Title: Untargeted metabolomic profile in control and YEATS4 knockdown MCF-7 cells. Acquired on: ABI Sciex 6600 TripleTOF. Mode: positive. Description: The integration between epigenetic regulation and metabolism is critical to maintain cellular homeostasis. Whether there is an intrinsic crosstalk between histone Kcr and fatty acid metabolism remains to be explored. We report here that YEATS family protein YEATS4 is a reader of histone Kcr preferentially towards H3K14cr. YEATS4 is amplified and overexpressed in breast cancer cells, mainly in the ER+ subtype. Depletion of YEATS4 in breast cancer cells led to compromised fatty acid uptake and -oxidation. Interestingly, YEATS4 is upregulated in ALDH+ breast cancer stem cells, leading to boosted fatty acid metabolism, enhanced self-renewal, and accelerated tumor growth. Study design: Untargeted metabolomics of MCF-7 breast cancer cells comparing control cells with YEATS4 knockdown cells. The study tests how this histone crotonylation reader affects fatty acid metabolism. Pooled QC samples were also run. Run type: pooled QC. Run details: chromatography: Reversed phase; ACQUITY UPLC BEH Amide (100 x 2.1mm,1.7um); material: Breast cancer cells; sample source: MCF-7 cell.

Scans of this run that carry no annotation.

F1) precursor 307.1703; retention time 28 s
ProductMz|int
55.057|349
57.070|173
67.056|387
69.072|999
71.050|513
79.054|216
81.072|410
83.085|585
93.073|216
95.087|604
97.104|260
107.089|292
109.102|566
121.105|173

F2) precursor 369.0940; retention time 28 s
ProductMz|int
55.040|125
57.071|249
81.071|249
109.102|249
123.119|249
135.123|249
162.138|249
169.032|249
175.150|249
197.064|249
261.027|999
275.050|498
288.125|249
369.099|498

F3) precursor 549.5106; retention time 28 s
ProductMz|int
83.088|257
85.101|86
89.064|86
95.087|257
109.099|171
121.108|86
123.125|171
135.121|86
137.135|171
147.119|171
239.243|171
275.287|171
452.391|171
549.512|999

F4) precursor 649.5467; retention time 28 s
ProductMz|int
61.968|36
67.053|36
79.055|36
83.050|36
105.070|72
119.089|36
119.894|36
121.102|36
131.089|36
149.137|72
265.272|72
339.287|72
549.512|108
649.547|999

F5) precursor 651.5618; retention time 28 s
ProductMz|int
62.079|28
69.072|28
81.070|57
95.092|57
131.086|57
137.132|57
161.136|57
201.167|57
267.281|57
286.786|57
333.085|57
341.335|57
649.540|222
651.565|999

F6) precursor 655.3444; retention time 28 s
ProductMz|int
49.965|63
52.062|63
128.875|63
131.068|63
154.925|63
177.180|126
177.867|63
184.070|63
190.094|63
369.204|126
543.215|189
599.282|405
651.558|447
655.344|999

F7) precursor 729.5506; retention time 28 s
ProductMz|int
430.259|34
575.536|999

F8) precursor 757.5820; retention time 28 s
ProductMz|int
575.533|303
603.556|999

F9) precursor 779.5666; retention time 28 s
ProductMz|int
67.052|65
131.091|65
133.103|65
199.895|65
203.183|65
245.241|65
287.253|164
339.295|131
341.335|98
458.280|98
603.563|982
625.539|999
762.537|131
779.575|98

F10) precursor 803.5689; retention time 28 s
ProductMz|int
109.099|40
145.067|40
161.129|40
265.256|60
269.235|81
283.256|60
293.234|101
311.251|113
339.308|101
458.307|100
625.546|127
649.543|999
786.543|146
803.579|81

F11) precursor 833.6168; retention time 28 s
ProductMz|int
185.129|53
187.125|53
187.237|53
194.796|53
265.261|105
311.263|105
339.313|158
341.291|158
397.337|105
649.554|415
678.542|105
679.582|999
786.547|158
816.578|158

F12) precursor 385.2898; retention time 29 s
ProductMz|int
42.951|500
79.050|500
81.065|500
91.050|999
93.072|500
99.885|500
105.072|500
107.079|500
108.959|500
109.098|500
127.899|500
129.049|999
131.074|500
161.121|999

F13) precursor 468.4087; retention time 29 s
ProductMz|int
45.017|200
63.049|200
71.073|200
73.064|200
75.107|400
81.070|200
85.103|400
89.061|999
99.118|200
114.093|200
117.097|200
169.191|400
197.084|400
283.175|400

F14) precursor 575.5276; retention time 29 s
ProductMz|int
57.070|28
67.058|28
69.072|28
81.071|69
83.086|42
85.106|28
95.091|28
97.106|69
121.106|42
123.122|55
135.128|42
237.226|69
265.258|55
575.523|999

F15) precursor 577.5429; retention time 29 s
ProductMz|int
55.057|160
81.071|160
85.102|160
95.089|239
97.108|160
109.107|319
121.106|160
135.118|160
137.137|239
149.135|160
219.213|160
238.236|160
265.265|239
575.529|999

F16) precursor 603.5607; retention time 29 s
ProductMz|int
67.052|34
81.072|52
93.072|34
97.105|34
109.098|34
121.105|34
123.122|52
135.121|69
137.133|52
183.127|34
247.252|69
265.263|105
577.534|211
603.553|999

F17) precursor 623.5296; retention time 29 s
ProductMz|int
95.087|185
137.140|46
139.117|46
141.934|46
147.122|46
158.003|46
163.131|46
339.313|92
484.952|92
510.208|92
511.265|139
567.359|92
603.570|444
623.526|999

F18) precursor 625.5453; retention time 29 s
ProductMz|int
80.899|400
119.096|400
123.116|200
135.136|200
147.112|200
185.154|400
199.149|200
203.189|400
311.273|400
339.300|999
340.316|400
567.329|400
605.574|400
623.554|599

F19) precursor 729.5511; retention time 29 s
ProductMz|int
575.529|999

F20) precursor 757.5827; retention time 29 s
ProductMz|int
458.295|38
575.519|261
603.553|999

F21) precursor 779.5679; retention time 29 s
ProductMz|int
44.929|49
131.097|49
194.028|49
201.171|49
265.265|74
269.235|74
285.239|49
287.246|145
339.310|123
341.314|49
458.295|98
603.556|416
625.542|999
762.560|123

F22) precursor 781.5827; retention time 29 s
ProductMz|int
197.080|70
203.181|70
269.242|105
287.246|140
289.257|70
339.300|70
341.317|70
437.945|70
458.295|70
460.298|174
625.549|325
627.551|999
664.492|70
764.564|70

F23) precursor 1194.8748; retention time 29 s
ProductMz|int
214.040|16
221.849|16
341.320|33
627.551|111
644.585|33
729.311|33
764.564|33
799.973|33
897.508|33
953.588|49
1009.678|33
1037.011|33
1133.508|33
1194.871|999

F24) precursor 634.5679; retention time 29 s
ProductMz|int
149.017|250
163.098|250
193.132|250
241.153|250
287.214|500
311.249|500
313.255|999
335.247|500
344.678|500
361.247|500
363.266|500
460.478|500
599.466|500
616.612|749

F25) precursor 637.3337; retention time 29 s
ProductMz|int
81.071|46
190.771|46
311.271|69
313.282|46
337.286|46
338.299|46
339.313|69
340.310|46
393.116|46
469.151|46
525.201|143
581.275|958
602.538|69
637.334|999

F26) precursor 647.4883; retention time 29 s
ProductMz|int
140.070|21
191.110|42
289.257|42
339.303|42
341.317|42
369.331|42
441.292|42
525.208|42
540.304|42
581.262|197
583.283|42
637.163|42
637.334|207
647.482|999

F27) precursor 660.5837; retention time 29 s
ProductMz|int
81.072|120
83.089|120
135.118|181
149.021|120
161.141|120
203.187|181
285.251|241
313.287|241
339.300|659
341.322|181
361.289|181
625.553|181
643.547|301
647.485|999

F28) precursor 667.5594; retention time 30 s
ProductMz|int
131.089|137
175.150|68
177.206|68
293.229|137
311.251|205
313.285|205
338.296|137
339.316|342
368.311|137
385.308|137
649.558|205
650.536|137
654.815|137
667.557|999

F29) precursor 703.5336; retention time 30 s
ProductMz|int
237.230|33
281.056|33
297.099|33
298.086|33
319.263|33
342.029|33
355.079|65
356.091|49
371.116|65
372.118|49
430.116|65
432.272|49
549.512|999
667.583|49

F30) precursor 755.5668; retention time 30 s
ProductMz|int
138.877|40
142.838|40
142.959|40
168.148|40
219.049|40
223.079|40
256.195|40
260.210|81
348.967|81
484.299|81
491.239|81
549.506|698
601.545|999
703.608|81

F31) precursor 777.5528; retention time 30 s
ProductMz|int
91.059|118
133.111|118
213.184|118
267.214|236
284.720|118
285.237|118
287.246|118
293.241|118
311.251|118
371.127|177
601.545|350
623.526|999
760.536|236
777.547|177

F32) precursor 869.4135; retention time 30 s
ProductMz|int
221.843|47
230.973|47
236.024|47
242.861|47
243.185|47
249.314|47
255.177|47
277.165|94
395.242|94
459.223|94
623.537|258
633.228|94
751.324|94
869.421|999

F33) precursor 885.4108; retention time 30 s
ProductMz|int
116.133|14
119.089|14
157.911|7
165.065|7
171.859|7
172.082|7
428.401|14
680.605|14
731.609|14
767.302|57
807.360|35
853.294|14
869.405|44
885.411|999

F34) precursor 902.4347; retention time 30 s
ProductMz|int
579.170|34
603.560|34
767.322|51
807.360|34
882.695|34
885.402|999
885.933|34

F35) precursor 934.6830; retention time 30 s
ProductMz|int
190.928|84
197.769|84
197.900|84
198.093|84
210.149|84
256.290|169
581.269|169
603.553|253
637.330|169
693.391|337
731.453|253
749.465|999
805.524|253
885.411|965

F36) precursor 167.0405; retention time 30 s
ProductMz|int
43.022|500
44.014|428
45.023|428
45.971|428
65.037|999
81.039|500
93.025|999
100.955|500
109.120|500
111.021|500
121.032|999
125.072|500
149.015|999
167.038|500

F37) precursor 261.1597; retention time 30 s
ProductMz|int
43.051|500
70.078|500
110.070|500
115.061|500
116.989|500
121.032|500
122.093|500
135.077|500
136.043|500
141.080|999
149.031|500
152.069|500
153.074|500
197.062|999

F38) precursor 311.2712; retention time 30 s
ProductMz|int
41.041|147
55.056|496
57.071|368
67.057|221
69.073|999
81.071|368
83.089|573
95.087|368
97.104|221
105.078|221
109.101|221
121.105|221
135.121|221
294.062|221

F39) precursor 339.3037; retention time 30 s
ProductMz|int
55.056|407
57.035|543
67.056|271
69.072|908
71.086|407
79.056|271
81.073|543
83.086|543
93.076|271
95.089|999
97.106|407
109.107|271
121.106|543
135.125|271

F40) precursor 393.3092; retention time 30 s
ProductMz|int
57.072|117
71.085|128
149.029|999
150.031|282
151.035|138
167.042|39

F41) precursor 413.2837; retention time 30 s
ProductMz|int
86.042|250
109.102|500
112.884|250
116.035|250
124.120|250
149.029|500
150.028|749
151.038|500
168.039|500
189.020|500
191.190|500
201.967|500
301.154|999
395.426|500

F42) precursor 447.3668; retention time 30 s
ProductMz|int
57.071|388
71.086|509
72.066|119
73.050|316
85.102|784
97.105|178
99.121|237
135.080|178
147.069|178
149.027|999
165.095|178
342.031|237
343.038|523
429.402|587

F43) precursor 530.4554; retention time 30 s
ProductMz|int
85.106|16
99.048|16
122.013|8
127.889|8
128.940|8
209.142|16
214.952|16
292.214|58
429.414|16
447.422|16
456.375|24
501.915|16
512.451|24
530.454|999

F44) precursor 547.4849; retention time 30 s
ProductMz|int
530.454|999

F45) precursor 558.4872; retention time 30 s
ProductMz|int
292.212|71
530.451|999
547.501|43
558.487|958

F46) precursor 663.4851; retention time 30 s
ProductMz|int
495.288|162
551.352|606
558.487|218
607.415|999
663.486|750

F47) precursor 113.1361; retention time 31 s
ProductMz|int
41.012|214
43.032|999
44.053|214
48.943|214
51.045|214
53.987|214
55.018|214
56.053|500
57.929|214
58.033|214
61.991|214
62.935|214
83.047|250
84.042|250

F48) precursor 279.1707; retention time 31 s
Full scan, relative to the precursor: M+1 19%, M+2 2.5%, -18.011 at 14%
ProductMz|int
57.071|128
149.029|999
201.050|58

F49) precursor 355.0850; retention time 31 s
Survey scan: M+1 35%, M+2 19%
ProductMz|int
57.073|96
67.053|64
73.047|96
83.088|96
95.088|64
97.106|64
109.104|64
111.121|64
135.121|96
149.026|999
201.058|129
261.032|64
267.001|64
279.109|129

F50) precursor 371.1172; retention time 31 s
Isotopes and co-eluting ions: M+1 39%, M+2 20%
ProductMz|int
45.018|99
57.073|149
71.087|198
73.050|999
101.062|248
105.073|149
111.049|198
121.106|99
129.058|607
137.135|99
261.032|149
267.010|844
281.061|248
355.085|149

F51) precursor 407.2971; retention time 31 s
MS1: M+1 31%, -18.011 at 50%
ProductMz|int
57.072|95
69.072|196
71.087|153
111.120|71
129.129|60
149.028|999
167.037|73
390.285|63

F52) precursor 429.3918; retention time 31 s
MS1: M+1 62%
ProductMz|int
69.074|174
71.087|348
81.071|174
85.106|261
111.120|174
149.029|854
155.021|174
163.121|261
165.099|976
171.009|174
172.078|174
173.138|174
412.238|999
429.397|545

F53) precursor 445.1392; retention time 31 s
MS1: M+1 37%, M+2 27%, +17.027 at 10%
ProductMz|int
57.071|165
69.071|165
73.049|331
81.072|248
93.073|165
95.087|165
109.104|165
123.082|165
147.070|165
165.099|483
173.138|248
341.034|414
427.398|999
428.387|248

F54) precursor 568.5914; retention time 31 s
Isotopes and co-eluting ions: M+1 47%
ProductMz|int
45.916|42
60.927|42
67.059|42
69.964|42
71.091|42
80.066|42
81.072|42
145.109|42
283.287|84
312.338|84
354.330|84
427.395|84
445.406|594
568.586|999

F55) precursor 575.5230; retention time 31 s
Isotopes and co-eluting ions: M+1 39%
ProductMz|int
69.075|75
109.104|113
121.106|38
123.125|38
127.115|38
130.016|38
135.120|75
219.213|113
237.237|150
265.265|75
308.031|75
558.474|391
568.592|188
575.523|999

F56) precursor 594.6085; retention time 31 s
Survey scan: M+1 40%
ProductMz|int
47.961|67
50.975|67
59.973|67
73.068|134
131.046|67
133.840|67
136.067|134
145.130|67
219.222|134
310.324|134
421.443|134
558.494|134
575.527|503
594.610|999

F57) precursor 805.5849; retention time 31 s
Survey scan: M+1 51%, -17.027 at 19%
ProductMz|int
60.069|68
105.073|68
149.137|68
199.153|68
269.238|68
283.256|68
293.234|68
311.251|136
341.320|68
397.332|68
414.250|68
594.617|102
651.562|999
788.564|136

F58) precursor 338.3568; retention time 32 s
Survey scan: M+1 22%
ProductMz|int
55.058|278
57.073|595
69.073|999
71.088|382
81.073|420
83.088|964
85.105|261
95.091|424
97.104|693
100.080|287
109.104|271
114.096|260
121.105|313
135.121|307

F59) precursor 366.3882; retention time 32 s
ProductMz|int
55.057|232
57.071|299
69.071|753
71.088|473
81.071|523
83.089|980
85.103|396
86.063|268
95.088|490
97.104|999
109.104|470
111.118|296
121.105|277
135.123|382

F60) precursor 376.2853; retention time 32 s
ProductMz|int
57.072|51
209.134|60
218.135|13
275.185|25
292.214|111
293.200|145
302.198|292
358.261|32
376.281|999

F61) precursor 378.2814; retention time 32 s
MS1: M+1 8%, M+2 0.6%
ProductMz|int
292.212|34
293.195|41
302.201|106
376.275|999
378.281|302

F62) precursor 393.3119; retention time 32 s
ProductMz|int
209.136|31
292.217|49
293.198|97
302.198|135
358.264|31
376.302|999
377.271|37

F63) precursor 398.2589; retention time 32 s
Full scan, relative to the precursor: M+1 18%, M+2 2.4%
ProductMz|int
302.198|44
376.275|999
398.260|416

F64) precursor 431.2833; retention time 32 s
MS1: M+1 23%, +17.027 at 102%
ProductMz|int
57.070|144
289.188|430
306.194|147
307.203|206
373.247|42
391.260|176
398.254|999

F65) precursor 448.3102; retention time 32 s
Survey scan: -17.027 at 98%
ProductMz|int
57.072|100
289.188|497
306.194|124
307.198|144
373.250|51
376.278|112
391.262|999
431.280|227

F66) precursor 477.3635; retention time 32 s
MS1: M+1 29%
ProductMz|int
43.019|63
60.046|999
101.074|33
102.093|663
289.195|59
376.278|269
391.262|218
431.291|59

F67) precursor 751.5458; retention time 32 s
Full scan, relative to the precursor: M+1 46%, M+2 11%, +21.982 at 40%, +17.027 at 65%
ProductMz|int
376.275|999

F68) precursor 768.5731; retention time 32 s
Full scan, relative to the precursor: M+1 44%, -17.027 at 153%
ProductMz|int
376.275|999
393.303|288

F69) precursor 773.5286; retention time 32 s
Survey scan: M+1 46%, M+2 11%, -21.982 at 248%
ProductMz|int
376.278|337
393.305|81
398.257|999

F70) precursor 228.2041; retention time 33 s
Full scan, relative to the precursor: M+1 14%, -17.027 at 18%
ProductMz|int
41.041|97
55.057|257
67.056|697
69.073|165
79.056|77
81.073|547
83.089|169
91.057|58
93.077|58
95.087|999
97.105|77
109.105|296
123.122|77
133.108|97

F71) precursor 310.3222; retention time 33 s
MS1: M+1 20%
ProductMz|int
55.056|376
57.072|673
69.071|999
71.087|408
81.070|323
83.086|718
93.071|175
95.088|526
97.104|553
100.077|254
111.120|328
114.093|298
121.106|288
135.121|316

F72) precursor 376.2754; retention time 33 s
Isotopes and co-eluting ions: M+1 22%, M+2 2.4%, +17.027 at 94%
ProductMz|int
57.072|23
209.136|34
218.139|6
275.187|12
292.212|54
293.198|72
302.198|127
358.266|13
376.275|999

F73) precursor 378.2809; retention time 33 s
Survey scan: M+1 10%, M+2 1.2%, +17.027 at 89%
ProductMz|int
292.214|49
293.200|62
302.201|99
376.272|999
378.276|177

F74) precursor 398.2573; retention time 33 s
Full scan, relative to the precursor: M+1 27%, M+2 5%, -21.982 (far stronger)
ProductMz|int
378.281|47
398.257|999

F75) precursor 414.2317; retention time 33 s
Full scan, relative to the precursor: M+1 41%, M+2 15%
ProductMz|int
71.086|31
165.095|38
398.257|999
414.232|581

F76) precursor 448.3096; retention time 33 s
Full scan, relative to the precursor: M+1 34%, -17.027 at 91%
ProductMz|int
57.071|64
289.190|499
306.189|91
307.200|172
330.193|66
347.223|30
373.253|30
376.275|82
391.260|999
414.226|63
431.280|221

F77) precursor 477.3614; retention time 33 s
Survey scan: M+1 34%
ProductMz|int
60.045|999
102.093|776
289.186|38
376.275|189
391.254|91

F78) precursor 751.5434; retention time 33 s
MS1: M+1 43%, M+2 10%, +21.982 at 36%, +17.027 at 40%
ProductMz|int
376.275|999

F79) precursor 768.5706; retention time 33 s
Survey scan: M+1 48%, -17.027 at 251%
ProductMz|int
376.275|999
393.303|312

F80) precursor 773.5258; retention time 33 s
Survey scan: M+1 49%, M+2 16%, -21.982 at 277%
ProductMz|int
376.272|399
393.303|166
398.257|999

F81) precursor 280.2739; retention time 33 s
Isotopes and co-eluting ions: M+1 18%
ProductMz|int
55.057|321
57.072|191
67.057|600
69.071|999
81.072|864
83.088|727
95.090|632
97.104|217
109.107|750
119.089|177
121.102|177
123.121|248
149.029|722
150.033|772

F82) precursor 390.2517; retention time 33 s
ProductMz|int
55.056|206
57.071|981
69.070|649
71.088|206
81.070|206
83.092|206
86.062|206
97.102|138
100.077|138
111.083|138
114.095|206
265.259|206
306.192|999
390.249|206

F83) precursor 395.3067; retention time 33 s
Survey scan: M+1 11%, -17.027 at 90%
ProductMz|int
378.282|999

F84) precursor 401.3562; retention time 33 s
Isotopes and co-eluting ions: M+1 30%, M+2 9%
ProductMz|int
69.072|38
71.087|38
81.071|141
83.085|48
95.085|152
97.102|38
109.107|48
123.117|54
147.123|75
175.117|89
365.337|172
378.282|848
383.350|342
401.351|999

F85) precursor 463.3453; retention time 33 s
ProductMz|int
43.017|49
60.046|297
88.077|999
365.327|37
376.273|289
383.350|62
401.357|315

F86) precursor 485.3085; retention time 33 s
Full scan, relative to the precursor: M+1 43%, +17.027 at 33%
ProductMz|int
60.045|74
88.076|44
91.056|74
133.103|999
229.240|44
283.287|59
300.299|44
301.308|74
376.276|59

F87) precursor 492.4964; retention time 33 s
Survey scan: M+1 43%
ProductMz|int
133.107|38
236.247|289
252.283|116
264.278|999
282.290|125
492.496|47

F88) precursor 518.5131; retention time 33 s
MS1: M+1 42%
ProductMz|int
236.245|32
250.256|86
262.264|999
264.273|85
280.279|136
518.508|40

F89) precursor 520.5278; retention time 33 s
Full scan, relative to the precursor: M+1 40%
ProductMz|int
250.260|42
252.274|112
262.260|144
263.267|45
264.280|999
280.282|35
282.285|177
520.523|99

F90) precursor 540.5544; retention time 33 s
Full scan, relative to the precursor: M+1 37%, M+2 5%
ProductMz|int
57.072|42
60.046|396
252.274|84
256.288|63
264.280|343
265.282|63
266.281|63
282.287|303
284.305|306
300.301|635
302.316|63
520.530|63
522.545|435
540.560|999

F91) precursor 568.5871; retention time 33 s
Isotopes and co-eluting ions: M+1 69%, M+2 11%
ProductMz|int
60.044|304
282.292|339
284.308|54
300.299|999
310.327|54
312.333|264
328.332|108
522.545|135
540.547|182
550.578|54
